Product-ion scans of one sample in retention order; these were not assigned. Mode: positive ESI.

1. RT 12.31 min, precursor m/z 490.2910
Top, above 60% of base peak: 216.924 / 218.930 / 242.284 / 405.341 / 488.478
High, 25-60%: 166.088 / 268.312 / 361.111 / 487.255 / 487.319

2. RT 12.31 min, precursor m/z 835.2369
Top, above 60% of base peak: 173.079 / 226.952
Mid, 5-25%: 158.965 / 174.081 / 176.143 / 294.936 / 362.924 / 430.915 / 566.885 / 685.428

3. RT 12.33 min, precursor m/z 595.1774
Top, above 60% of base peak: 226.951 / 262.265 / 268.332 / 282.309 / 362.923 / 420.422 / 538.598 / 558.552 / 593.326 / 593.369

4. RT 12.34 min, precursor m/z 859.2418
Top, above 60% of base peak: 201.070 / 226.950
High, 25-60%: 158.966 / 265.964 / 294.936 / 362.924 / 385.902 / 442.295 / 583.259 / 685.417

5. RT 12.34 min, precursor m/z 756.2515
Top, above 60% of base peak: 711.381 / 712.383
High, 25-60%: 713.384
Mid, 5-25%: 226.951 / 685.435 / 686.430 / 696.340 / 710.378 / 714.377 / 752.408

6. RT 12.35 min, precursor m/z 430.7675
Top, above 60% of base peak: 226.952
Mid, 5-25%: 158.965 / 227.953
Low, below 5%: 159.969 / 294.954 / 297.000 / 362.925 / 415.248 / 428.233 / 429.249

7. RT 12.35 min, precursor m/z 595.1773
Top, above 60% of base peak: 226.956 / 282.316 / 320.885 / 331.178 / 362.928 / 509.271 / 525.288
High, 25-60%: 170.189 / 188.112 / 283.277

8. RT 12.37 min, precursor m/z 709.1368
Top, above 60% of base peak: 495.264 / 663.450
High, 25-60%: 226.951 / 439.199 / 551.326 / 607.393 / 664.451
Mid, 5-25%: 496.269 / 552.330 / 705.429

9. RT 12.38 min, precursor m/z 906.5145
Top, above 60% of base peak: 226.951
High, 25-60%: 362.927 / 566.889 / 634.880 / 702.860 / 770.851 / 903.562
Mid, 5-25%: 265.967 / 430.914 / 904.625

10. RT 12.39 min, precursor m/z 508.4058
Top, above 60% of base peak: 185.150 / 437.233 / 441.296
High, 25-60%: 158.970 / 171.070 / 276.157 / 284.299 / 459.220 / 469.332 / 499.537

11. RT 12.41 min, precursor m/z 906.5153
Top, above 60% of base peak: 226.950
High, 25-60%: 362.927 / 634.871
Mid, 5-25%: 494.565 / 498.900 / 702.868 / 770.847 / 838.831 / 903.557 / 904.563

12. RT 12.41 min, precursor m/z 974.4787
Top, above 60% of base peak: 226.951
High, 25-60%: 362.925 / 430.906 / 702.860 / 770.858 / 838.830
Mid, 5-25%: 294.936 / 566.885 / 771.847 / 906.810

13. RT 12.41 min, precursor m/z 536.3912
Top, above 60% of base peak: 129.987 / 265.960 / 284.293 / 534.563
High, 25-60%: 256.271 / 453.781 / 454.778 / 469.331 / 471.806 / 534.615

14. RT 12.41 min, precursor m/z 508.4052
Top, above 60% of base peak: 437.237 / 506.563
High, 25-60%: 226.950 / 328.919 / 422.217 / 430.911 / 441.288 / 442.299 / 475.275 / 505.280

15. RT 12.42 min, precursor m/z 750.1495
Top, above 60% of base peak: 709.078
High, 25-60%: 710.081 / 711.077
Mid, 5-25%: 712.079
Low, below 5%: 693.051 / 695.053 / 713.081

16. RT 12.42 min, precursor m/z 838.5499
Top, above 60% of base peak: 226.856
High, 25-60%: 362.770 / 430.734 / 566.648 / 634.608 / 702.568
Mid, 5-25%: 227.856 / 294.814 / 498.692 / 771.158

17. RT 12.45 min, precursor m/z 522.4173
Top, above 60% of base peak: 184.811 / 270.195 / 320.729 / 388.683 / 519.602 / 520.116 / 520.364
High, 25-60%: 271.198 / 422.399 / 451.139

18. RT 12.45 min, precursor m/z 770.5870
Top, above 60% of base peak: 226.856
High, 25-60%: 158.897 / 430.727 / 498.690
Mid, 5-25%: 294.815 / 362.772 / 469.720 / 566.647 / 634.603 / 767.203

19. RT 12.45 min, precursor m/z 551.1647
Top, above 60% of base peak: 481.056
High, 25-60%: 110.996 / 114.020 / 157.038 / 170.990 / 243.842 / 284.215 / 287.023 / 350.229 / 549.096

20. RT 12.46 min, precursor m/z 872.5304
Top, above 60% of base peak: 226.857
High, 25-60%: 294.815 / 362.775 / 430.729
Mid, 5-25%: 401.762 / 498.690 / 702.565 / 741.550 / 839.502 / 869.220

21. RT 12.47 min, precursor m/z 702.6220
Top, above 60% of base peak: 226.951 / 430.912
High, 25-60%: 158.964 / 362.922 / 498.901 / 566.891
Mid, 5-25%: 361.134 / 499.901 / 634.875 / 699.373

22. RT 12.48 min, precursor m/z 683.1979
Top, above 60% of base peak: 226.952
High, 25-60%: 173.143 / 227.959 / 244.126 / 284.299 / 498.890 / 566.895 / 608.412 / 613.339 / 681.626

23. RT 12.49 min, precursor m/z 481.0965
Top, above 60% of base peak: 226.853 / 441.109 / 479.043
High, 25-60%: 269.762 / 283.067 / 343.770 / 384.993 / 392.955 / 477.958 / 479.134

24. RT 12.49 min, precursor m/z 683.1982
Top, above 60% of base peak: 226.855 / 613.097
High, 25-60%: 158.904 / 331.026 / 333.020 / 412.836 / 437.043 / 482.766 / 547.544 / 681.619

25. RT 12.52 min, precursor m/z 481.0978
Top, above 60% of base peak: 481.098
Mid, 5-25%: 226.874
Low, below 5%: 141.082 / 148.973 / 149.966 / 175.899 / 200.161 / 227.125 / 305.010 / 479.583

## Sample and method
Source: Cyanobacteria
MS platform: maXis
Preparation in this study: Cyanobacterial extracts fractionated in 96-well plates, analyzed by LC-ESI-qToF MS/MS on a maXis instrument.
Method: LC-ESI-qToF MS/MS, maXis
Project: Cyanobacteria
